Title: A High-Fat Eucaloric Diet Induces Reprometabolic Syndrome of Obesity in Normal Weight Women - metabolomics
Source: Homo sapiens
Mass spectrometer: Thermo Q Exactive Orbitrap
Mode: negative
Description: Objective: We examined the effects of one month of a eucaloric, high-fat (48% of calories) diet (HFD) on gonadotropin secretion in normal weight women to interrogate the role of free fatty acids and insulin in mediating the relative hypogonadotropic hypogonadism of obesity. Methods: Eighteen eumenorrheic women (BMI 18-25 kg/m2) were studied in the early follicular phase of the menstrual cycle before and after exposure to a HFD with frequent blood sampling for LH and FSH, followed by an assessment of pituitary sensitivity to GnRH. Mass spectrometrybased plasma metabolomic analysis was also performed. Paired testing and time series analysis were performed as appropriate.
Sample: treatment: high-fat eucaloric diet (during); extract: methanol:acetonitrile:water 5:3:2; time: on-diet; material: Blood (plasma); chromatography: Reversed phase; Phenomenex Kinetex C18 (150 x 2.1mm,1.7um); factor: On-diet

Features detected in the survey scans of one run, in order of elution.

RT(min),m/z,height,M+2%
4.46,307.908,1.2e4,-
4.47,146.045,1.4e4,-
4.47,77.013,1.3e4,-
4.47,207.088,1.3e4,-
4.47,138.038,1.4e4,-
4.47,124.003,1.2e4,-
4.48,172.997,1.6e4,-
4.48,186.051,1.5e4,-
4.48,161.012,1.3e4,-
4.50,241.870,1.5e4,-
4.50,151.014,1.3e4,-
4.50,203.067,1.2e4,-
4.51,272.861,1.8e4,-
4.53,134.896,1.3e4,-
4.53,258.923,1.5e4,-
4.53,292.011,1.2e4,-
4.54,172.964,1.5e4,-
4.54,270.860,1.4e4,-
4.54,145.032,1.3e4,-
4.54,155.007,1.2e4,-
4.55,168.948,2.5e4,-
4.55,183.052,1.4e4,-
4.55,176.057,1.3e4,-
4.55,146.922,1.2e4,-
4.62,80.000,1.6e4,-
4.70,131.035,2.2e4,-
4.70,150.946,1.3e4,-
4.71,118.926,2.0e5,-
4.72,247.886,1.1e4,-
4.74,118.926,2.4e5,-
4.74,116.923,5.1e4,-
4.78,165.077,1.3e4,-
4.78,183.040,1.2e4,-
4.78,214.859,1.2e4,-
4.78,146.045,1.2e4,-
4.83,156.029,1.3e4,-
4.83,149.936,1.3e4,-
4.83,112.022,1.2e4,-
4.85,100.998,2.0e5,-
4.85,115.002,1.2e4,-
4.88,116.923,4.8e4,-
4.88,350.861,1.2e4,-
4.90,218.950,1.2e4,-
4.92,135.066,1.2e4,-
4.96,122.966,1.2e4,-
